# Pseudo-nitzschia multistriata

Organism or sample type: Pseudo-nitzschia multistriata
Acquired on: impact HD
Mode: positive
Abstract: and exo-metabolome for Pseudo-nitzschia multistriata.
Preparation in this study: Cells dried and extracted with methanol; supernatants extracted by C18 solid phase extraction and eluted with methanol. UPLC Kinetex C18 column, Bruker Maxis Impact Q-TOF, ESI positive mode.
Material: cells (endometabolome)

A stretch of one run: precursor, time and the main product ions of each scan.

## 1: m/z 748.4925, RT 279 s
mz_values <- c(748.4926, 745.4938, 690.4171, 689.4159, 566.4238, 565.4214, 544.4471, 543.4354, 469.1218, 185.0547, 184.0499, 146.9532, 124.9679, 86.0587)
intensity_values <- c(95, 50, 43, 106, 72, 213, 22, 78, 27, 31, 999, 216, 28, 33)

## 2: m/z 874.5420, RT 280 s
mz_values <- c(874.5353, 817.4755, 816.4745, 815.4709, 693.4777, 692.4750, 691.4717, 669.4908, 593.2856, 513.2319, 385.2655, 146.9543, 119.0537, 86.0607)
intensity_values <- c(432, 67, 129, 504, 159, 514, 999, 192, 58, 79, 62, 466, 54, 73)

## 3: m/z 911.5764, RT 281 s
mz_values <- c(911.5770, 909.6472, 824.5400, 749.5259, 658.3586, 657.3481, 569.2104, 495.2900, 311.2549)
intensity_values <- c(999, 15, 28, 22, 25, 154, 17, 24, 19)

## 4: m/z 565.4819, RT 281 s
mz_values <- c(563.3807, 548.4727, 313.2611, 312.2505, 311.3005, 311.2464, 310.3001, 282.2652, 237.2029, 219.1892, 135.0872, 121.0682, 109.0654, 95.0520)
intensity_values <- c(56, 94, 113, 187, 97, 999, 156, 86, 95, 79, 161, 54, 96, 69)

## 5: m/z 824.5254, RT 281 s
mz_values <- c(824.5231, 767.4464, 766.4509, 765.4480, 643.4633, 642.4547, 641.4536, 619.4720, 185.0538, 184.0493, 164.9693, 146.9546, 124.9691, 86.0588)
intensity_values <- c(244, 27, 120, 237, 50, 303, 497, 96, 56, 999, 38, 270, 54, 63)

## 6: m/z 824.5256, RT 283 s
mz_values <- c(824.5275, 767.4536, 766.4536, 765.4506, 643.4660, 642.4560, 641.4563, 620.4772, 619.4708, 437.1955, 184.0493, 164.9657, 146.9533, 95.0515)
intensity_values <- c(206, 49, 135, 262, 64, 292, 602, 57, 75, 39, 999, 33, 350, 37)

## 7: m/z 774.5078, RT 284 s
mz_values <- c(774.5077, 717.4502, 716.4360, 715.4316, 593.4376, 592.4432, 591.4374, 570.4601, 569.4551, 311.2489, 185.0524, 184.0496, 146.9539, 86.0588)
intensity_values <- c(320, 47, 170, 297, 45, 276, 651, 76, 179, 49, 85, 999, 514, 56)

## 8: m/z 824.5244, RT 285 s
mz_values <- c(824.5255, 767.4539, 766.4527, 765.4479, 644.4773, 642.4601, 641.4537, 620.4752, 619.4697, 185.0538, 184.0495, 146.9532, 105.0374, 86.0598)
intensity_values <- c(151, 23, 78, 153, 24, 131, 396, 31, 49, 27, 999, 166, 23, 45)

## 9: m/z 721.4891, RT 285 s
mz_values <- c(721.4901, 685.4393, 664.4583, 663.4512, 608.3932, 607.3908, 551.3281, 495.2648, 494.2762, 493.2734, 470.2761, 469.2727, 309.2307, 184.0502)
intensity_values <- c(999, 18, 15, 24, 20, 41, 51, 52, 50, 183, 30, 125, 20, 271)

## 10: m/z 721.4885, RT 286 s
mz_values <- c(721.4884, 685.4292, 663.4538, 608.3965, 607.3893, 552.3240, 551.3254, 496.2620, 495.2622, 494.2735, 493.2719, 469.2724, 184.0495, 124.9671)
intensity_values <- c(999, 54, 51, 39, 93, 74, 157, 52, 117, 108, 273, 146, 999, 48)

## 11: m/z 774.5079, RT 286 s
mz_values <- c(774.5090, 717.4352, 716.4348, 715.4315, 593.4465, 592.4437, 591.4387, 570.4537, 569.4570, 311.2451, 185.0499, 184.0497, 146.9536, 86.0585)
intensity_values <- c(317, 47, 196, 360, 35, 286, 647, 72, 144, 103, 32, 999, 439, 49)

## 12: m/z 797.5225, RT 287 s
mz_values <- c(797.5251, 795.4873, 795.4210, 739.4328, 617.4537, 615.4341, 593.4603, 496.2894, 495.2899, 427.2335, 333.2317, 184.0499, 146.9533, 124.9693)
intensity_values <- c(269, 24, 30, 38, 20, 50, 46, 27, 66, 24, 24, 999, 23, 27)

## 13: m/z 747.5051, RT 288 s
mz_values <- c(747.5048, 689.4133, 565.4210, 543.4387, 495.2913, 494.2794, 493.2716, 184.0498, 146.9528, 124.9697, 86.0596)
intensity_values <- c(553, 20, 46, 24, 72, 22, 97, 999, 53, 23, 25)

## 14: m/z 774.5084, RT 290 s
mz_values <- c(774.5085, 717.4360, 716.4370, 715.4346, 592.4456, 591.4360, 570.4580, 569.4548, 311.2486, 185.0519, 184.0497, 164.9686, 146.9534, 86.0579)
intensity_values <- c(245, 29, 152, 355, 215, 608, 81, 196, 62, 31, 999, 29, 480, 37)

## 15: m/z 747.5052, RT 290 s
mz_values <- c(747.5034, 690.4179, 689.4167, 565.4258, 543.4372, 496.2908, 495.2893, 494.2782, 493.2722, 184.0495, 146.9530, 124.9666, 86.0585)
intensity_values <- c(549, 24, 37, 54, 26, 29, 80, 34, 79, 999, 59, 24, 39)

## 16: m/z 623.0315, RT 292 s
mz_values <- c(623.0344, 621.4121, 558.0175, 541.0099, 540.0029, 477.9854, 475.9896, 457.9756, 455.9810, 415.9636, 413.9704, 393.9596, 379.1823, 269.9229)
intensity_values <- c(999, 330, 362, 121, 934, 401, 166, 113, 175, 151, 94, 161, 76, 97)

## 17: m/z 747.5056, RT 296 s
mz_values <- c(747.5024, 689.4205, 566.4316, 565.4241, 543.4395, 497.3054, 491.2573, 184.0496, 146.9537, 124.9686, 86.0588)
intensity_values <- c(231, 48, 26, 110, 39, 39, 41, 999, 52, 36, 29)

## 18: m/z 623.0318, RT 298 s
mz_values <- c(623.0329, 621.4123, 558.0129, 541.0082, 540.0031, 477.9854, 475.9927, 455.9831, 415.9632, 413.9691, 393.9642, 379.1806, 331.9436, 289.9272)
intensity_values <- c(999, 235, 346, 140, 834, 420, 192, 184, 118, 116, 216, 75, 90, 69)

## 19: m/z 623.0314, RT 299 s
mz_values <- c(623.0322, 621.4086, 558.0155, 541.0072, 540.0027, 477.9831, 475.9866, 455.9804, 415.9628, 413.9654, 393.9621, 353.9461, 351.9493, 289.9219)
intensity_values <- c(999, 267, 381, 68, 939, 271, 154, 83, 126, 94, 176, 74, 75, 71)

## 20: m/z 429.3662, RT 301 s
mz_values <- c(429.3659, 247.1481, 233.1350, 219.1177, 205.1033, 191.0847, 177.0669, 175.0854, 166.0677, 165.0652, 163.0852, 159.0899, 149.0685, 107.0519)
intensity_values <- c(71, 63, 64, 107, 139, 207, 168, 52, 135, 999, 159, 41, 85, 45)

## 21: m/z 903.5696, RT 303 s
mz_values <- c(903.5715, 886.5626, 885.5602, 626.2688, 625.2665, 624.2571, 607.2542, 593.2774, 581.2739, 565.2443, 539.2565, 538.2533, 537.2510, 503.2353)
intensity_values <- c(761, 157, 237, 472, 999, 129, 210, 130, 130, 447, 156, 374, 237, 143)

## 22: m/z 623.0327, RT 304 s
mz_values <- c(623.0312, 621.4188, 559.0200, 558.0119, 541.0032, 540.0036, 477.9860, 475.9892, 455.9808, 415.9660, 413.9671, 393.9602, 331.9430, 274.9137)
intensity_values <- c(951, 234, 60, 401, 123, 999, 312, 266, 165, 129, 135, 235, 126, 65)

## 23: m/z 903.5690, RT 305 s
mz_values <- c(903.5710, 886.5606, 885.5602, 627.2723, 626.2694, 625.2654, 607.2526, 566.2451, 565.2429, 539.2595, 538.2536, 537.2471, 521.2513, 503.2380)
intensity_values <- c(832, 170, 301, 105, 419, 999, 231, 186, 384, 133, 441, 213, 111, 136)

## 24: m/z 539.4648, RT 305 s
mz_values <- c(522.4609, 521.4562, 312.2512, 311.2455, 286.2298, 285.2286, 282.2685, 237.2010, 219.1917, 211.1855, 149.1056, 121.0706, 109.0690, 95.0487)
intensity_values <- c(65, 143, 171, 697, 225, 999, 72, 97, 67, 80, 48, 58, 45, 71)

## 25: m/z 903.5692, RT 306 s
mz_values <- c(903.5681, 886.5597, 885.5584, 626.2687, 625.2653, 607.2521, 581.2725, 566.2473, 565.2419, 539.2558, 538.2547, 537.2457, 521.2505, 503.2397)
intensity_values <- c(684, 116, 223, 363, 999, 227, 138, 127, 381, 140, 411, 177, 105, 156)

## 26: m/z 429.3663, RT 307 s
mz_values <- c(429.3654, 219.1185, 205.1006, 191.0831, 177.0669, 175.0867, 167.0445, 166.0679, 165.0651, 163.0861, 151.0482, 149.0683, 137.0666, 135.0507)
intensity_values <- c(121, 100, 150, 186, 180, 52, 95, 98, 999, 155, 60, 113, 58, 44)

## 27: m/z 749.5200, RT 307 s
mz_values <- c(749.5200, 565.4254, 497.2922, 496.2916, 495.2888, 473.3076, 312.2465, 311.2425, 243.0664, 203.0285, 185.0553, 184.0495, 146.9544, 86.0597)
intensity_values <- c(999, 11, 10, 70, 268, 16, 7, 27, 7, 7, 10, 299, 10, 12)

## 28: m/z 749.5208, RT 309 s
mz_values <- c(749.5208, 691.4359, 568.4431, 567.4323, 545.4536, 497.2996, 496.2908, 495.2883, 312.2471, 311.2458, 237.2001, 185.0523, 184.0496, 146.9545)
intensity_values <- c(999, 12, 14, 19, 12, 22, 87, 299, 22, 36, 17, 17, 266, 54)

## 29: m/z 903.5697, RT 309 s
mz_values <- c(903.5679, 886.5610, 885.5594, 626.2675, 625.2650, 624.2578, 608.2576, 607.2516, 566.2457, 565.2426, 539.2576, 538.2535, 537.2474, 503.2361)
intensity_values <- c(775, 196, 245, 381, 999, 141, 124, 150, 243, 468, 162, 497, 185, 145)

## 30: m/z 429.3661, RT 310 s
mz_values <- c(429.3639, 219.1170, 205.1005, 203.0848, 201.1058, 191.0834, 177.0661, 175.0888, 166.0683, 165.0651, 163.0860, 149.0675, 137.0668, 135.0516)
intensity_values <- c(84, 81, 176, 49, 47, 184, 144, 64, 132, 999, 151, 134, 67, 57)

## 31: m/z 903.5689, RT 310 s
mz_values <- c(903.5684, 886.5609, 885.5549, 627.2769, 626.2698, 625.2664, 607.2531, 581.2721, 566.2468, 565.2432, 539.2604, 538.2533, 537.2441, 503.2420)
intensity_values <- c(745, 155, 244, 108, 402, 999, 216, 112, 143, 412, 125, 440, 158, 130)

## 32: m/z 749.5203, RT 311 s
mz_values <- c(749.5200, 692.4402, 691.4335, 568.4407, 567.4310, 565.4219, 546.4598, 545.4538, 497.3008, 495.2848, 494.2767, 493.2738, 184.0500, 146.9542)
intensity_values <- c(999, 26, 66, 74, 102, 30, 26, 66, 67, 61, 26, 195, 373, 106)

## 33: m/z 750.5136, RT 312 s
mz_values <- c(750.5206, 692.4332, 691.4351, 569.4439, 568.4371, 567.4380, 546.4547, 545.4526, 497.3050, 493.2687, 185.0530, 184.0494, 164.9667, 146.9534)
intensity_values <- c(314, 93, 221, 58, 139, 235, 64, 169, 52, 52, 63, 999, 54, 354)

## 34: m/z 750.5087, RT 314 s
mz_values <- c(750.5101, 693.4465, 692.4382, 691.4325, 569.4440, 568.4399, 567.4369, 546.4566, 545.4558, 493.2740, 185.0526, 184.0502, 164.9654, 146.9534)
intensity_values <- c(395, 46, 118, 320, 48, 195, 569, 125, 227, 42, 65, 999, 48, 560)

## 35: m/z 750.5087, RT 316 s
mz_values <- c(750.5104, 693.4332, 692.4379, 691.4341, 569.4447, 568.4394, 567.4360, 546.4613, 545.4539, 185.0506, 184.0494, 164.9671, 146.9537, 86.0585)
intensity_values <- c(379, 71, 203, 488, 81, 233, 665, 164, 356, 59, 999, 59, 949, 147)

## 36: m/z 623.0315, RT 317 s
mz_values <- c(623.0300, 621.4119, 558.0145, 541.0034, 540.0020, 477.9868, 475.9934, 455.9813, 413.9687, 393.9589, 331.9399, 309.9444, 289.9333, 125.9600)
intensity_values <- c(999, 202, 329, 148, 786, 292, 152, 218, 135, 227, 90, 67, 115, 75)

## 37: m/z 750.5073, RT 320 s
mz_values <- c(750.5080, 692.4389, 691.4338, 569.4443, 568.4394, 567.4362, 546.4578, 545.4551, 437.2005, 184.0496, 164.9660, 146.9532, 121.0698, 86.0593)
intensity_values <- c(486, 177, 334, 110, 304, 701, 115, 414, 66, 784, 65, 999, 42, 82)

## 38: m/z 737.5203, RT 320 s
mz_values <- c(737.5199, 597.4864, 548.4679, 547.4651, 496.2953, 495.2896, 484.2914, 483.2872, 481.2650, 311.2516, 267.1008, 198.9503, 194.9801, 184.0502)
intensity_values <- c(999, 15, 18, 14, 26, 152, 43, 89, 15, 23, 13, 15, 42, 40)

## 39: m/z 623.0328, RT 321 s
mz_values <- c(623.0302, 621.4170, 558.0171, 540.0021, 478.9915, 477.9883, 475.9893, 455.9807, 415.9623, 393.9602, 353.9443, 351.9553, 331.9480, 164.0544)
intensity_values <- c(689, 274, 366, 999, 68, 270, 276, 236, 125, 141, 79, 136, 111, 87)

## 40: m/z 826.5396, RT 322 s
mz_values <- c(826.5411, 769.4774, 768.4676, 767.4692, 645.4769, 644.4698, 643.4691, 641.4422, 622.4883, 621.4883, 184.0496, 165.0879, 146.9545)
intensity_values <- c(413, 111, 227, 610, 56, 414, 999, 51, 123, 188, 449, 72, 693)

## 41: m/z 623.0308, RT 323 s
mz_values <- c(623.0317, 621.4182, 620.4397, 558.0121, 541.0130, 540.0015, 477.9923, 455.9810, 415.9654, 413.9745, 393.9608, 373.9524, 351.9507, 331.9445)
intensity_values <- c(999, 199, 116, 311, 111, 805, 200, 110, 216, 130, 143, 127, 128, 112)

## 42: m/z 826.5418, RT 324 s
mz_values <- c(826.5425, 768.4730, 767.4662, 645.4763, 644.4756, 643.4700, 622.4932, 621.4847, 439.2171, 184.0504, 165.0890, 164.9667, 146.9534, 86.0591)
intensity_values <- c(735, 242, 525, 185, 241, 999, 62, 175, 56, 315, 54, 61, 680, 74)

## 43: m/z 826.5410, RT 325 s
mz_values <- c(826.5395, 769.4673, 768.4711, 767.4688, 645.4796, 644.4753, 643.4689, 621.4951, 184.0505, 166.0726, 165.0824, 146.9534, 86.0591, 71.0326)
intensity_values <- c(337, 62, 116, 376, 92, 415, 999, 119, 170, 47, 45, 552, 110, 51)

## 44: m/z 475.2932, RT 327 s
mz_values <- c(475.2990, 473.3324, 364.1643, 363.1621, 309.1010, 308.0950, 307.0968, 252.0359, 251.0306, 174.9902, 169.0617, 137.0287, 102.0727, 95.0536)
intensity_values <- c(52, 106, 274, 628, 64, 143, 646, 171, 999, 60, 57, 47, 43, 76)

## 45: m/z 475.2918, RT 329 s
mz_values <- c(473.3345, 419.2262, 365.1722, 364.1677, 363.1631, 308.0947, 307.0956, 269.0458, 252.0309, 251.0291, 174.9897)
intensity_values <- c(86, 67, 72, 234, 666, 99, 883, 57, 82, 999, 32)

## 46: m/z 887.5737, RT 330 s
mz_values <- c(887.5718, 870.5698, 869.5651, 611.2798, 610.2732, 609.2685, 608.2612, 593.2664, 592.2620, 591.2597, 560.2350, 559.2289, 549.2437, 531.2357)
intensity_values <- c(222, 53, 103, 52, 266, 500, 182, 73, 459, 999, 63, 134, 145, 154)

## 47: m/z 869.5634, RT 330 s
mz_values <- c(869.5652, 867.5103, 593.2643, 592.2664, 591.2589, 532.2410, 531.2316, 405.2267, 184.0500)
intensity_values <- c(999, 45, 114, 289, 853, 44, 34, 37, 47)

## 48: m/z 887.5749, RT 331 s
mz_values <- c(887.5753, 870.5692, 869.5639, 611.2770, 610.2750, 609.2703, 608.2628, 593.2646, 592.2621, 591.2596, 559.2333, 549.2437, 548.2421, 531.2341)
intensity_values <- c(204, 61, 92, 46, 199, 498, 180, 91, 502, 999, 130, 91, 59, 176)

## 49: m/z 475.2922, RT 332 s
mz_values <- c(473.3987, 473.3403, 419.2280, 364.1659, 363.1625, 309.0996, 308.1006, 307.0958, 295.1414, 253.0352, 252.0350, 251.0300, 144.1413, 123.0524)
intensity_values <- c(42, 85, 57, 90, 631, 49, 142, 736, 36, 30, 175, 999, 31, 35)

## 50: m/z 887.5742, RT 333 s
mz_values <- c(887.5721, 870.5616, 869.5633, 610.2761, 609.2690, 608.2615, 593.2617, 592.2626, 591.2590, 560.2371, 559.2327, 549.2477, 532.2390, 531.2366)
intensity_values <- c(131, 56, 91, 194, 487, 146, 86, 405, 999, 39, 96, 97, 44, 119)

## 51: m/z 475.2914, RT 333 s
mz_values <- c(473.3403, 364.1610, 363.1626, 308.0966, 307.0960, 291.1015, 252.0334, 251.0287, 169.0557, 123.0491)
intensity_values <- c(109, 162, 524, 140, 885, 31, 104, 999, 38, 61)

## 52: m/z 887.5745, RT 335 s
mz_values <- c(887.5743, 870.5672, 869.5622, 610.2747, 609.2702, 608.2633, 593.2645, 592.2629, 591.2588, 559.2327, 550.2501, 549.2460, 532.2391, 531.2371)
intensity_values <- c(159, 46, 82, 175, 476, 153, 65, 406, 999, 96, 50, 94, 50, 136)

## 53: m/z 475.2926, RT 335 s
mz_values <- c(473.3885, 473.3459, 472.3385, 417.2639, 364.1678, 363.1637, 348.1297, 308.0999, 307.0963, 279.1014, 252.0264, 251.0291, 147.0899, 88.0730)
intensity_values <- c(39, 86, 51, 35, 142, 540, 33, 121, 710, 42, 85, 999, 42, 42)

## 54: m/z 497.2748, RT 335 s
mz_values <- c(497.2715, 495.2500, 441.2071, 311.1026, 209.0585, 197.0567, 137.0278)
intensity_values <- c(999, 98, 219, 60, 96, 52, 63)

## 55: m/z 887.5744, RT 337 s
mz_values <- c(887.5728, 870.5660, 869.5626, 610.2729, 609.2695, 608.2629, 593.2650, 592.2625, 591.2591, 560.2344, 559.2327, 549.2479, 532.2416, 531.2362)
intensity_values <- c(158, 49, 72, 179, 484, 151, 79, 390, 999, 43, 115, 102, 47, 121)

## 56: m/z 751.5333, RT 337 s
mz_values <- c(751.5367, 692.4354, 691.4361, 568.4406, 567.4377, 546.4567, 545.4523, 497.3064, 496.2895, 495.2879, 313.2596, 311.2452, 184.0494, 146.9539)
intensity_values <- c(999, 34, 69, 43, 133, 25, 58, 109, 41, 167, 22, 33, 205, 129)

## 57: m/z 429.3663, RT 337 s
mz_values <- c(429.3655, 219.1188, 205.0992, 191.0830, 177.1042, 177.0665, 173.1066, 166.0698, 165.0649, 164.0594, 163.0859, 149.0697, 137.0647, 135.0482)
intensity_values <- c(82, 65, 157, 131, 35, 195, 34, 93, 999, 40, 170, 117, 59, 32)

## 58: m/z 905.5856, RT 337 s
mz_values <- c(905.5820, 903.5571, 632.2544, 631.2491, 629.2968, 628.2770, 627.2804, 626.2714, 625.2590, 587.2708, 581.2216, 568.2682, 567.2538, 537.2237)
intensity_values <- c(999, 153, 61, 242, 61, 234, 777, 358, 116, 99, 86, 135, 237, 86)

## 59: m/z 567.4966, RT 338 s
mz_values <- c(549.4914, 314.2629, 313.2605, 312.2482, 311.2451, 310.2960, 282.2661, 257.2305, 237.2008, 181.0612, 123.0866, 123.0120, 121.0686, 95.0506)
intensity_values <- c(120, 156, 788, 291, 999, 101, 133, 114, 81, 72, 72, 75, 75, 83)

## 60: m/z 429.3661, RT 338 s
mz_values <- c(429.3646, 233.1371, 219.1193, 205.1008, 201.1063, 191.0842, 177.1022, 177.0657, 175.0884, 166.0684, 165.0652, 163.0859, 149.0686, 137.0668)
intensity_values <- c(82, 49, 84, 209, 48, 200, 39, 123, 58, 107, 999, 126, 128, 85)
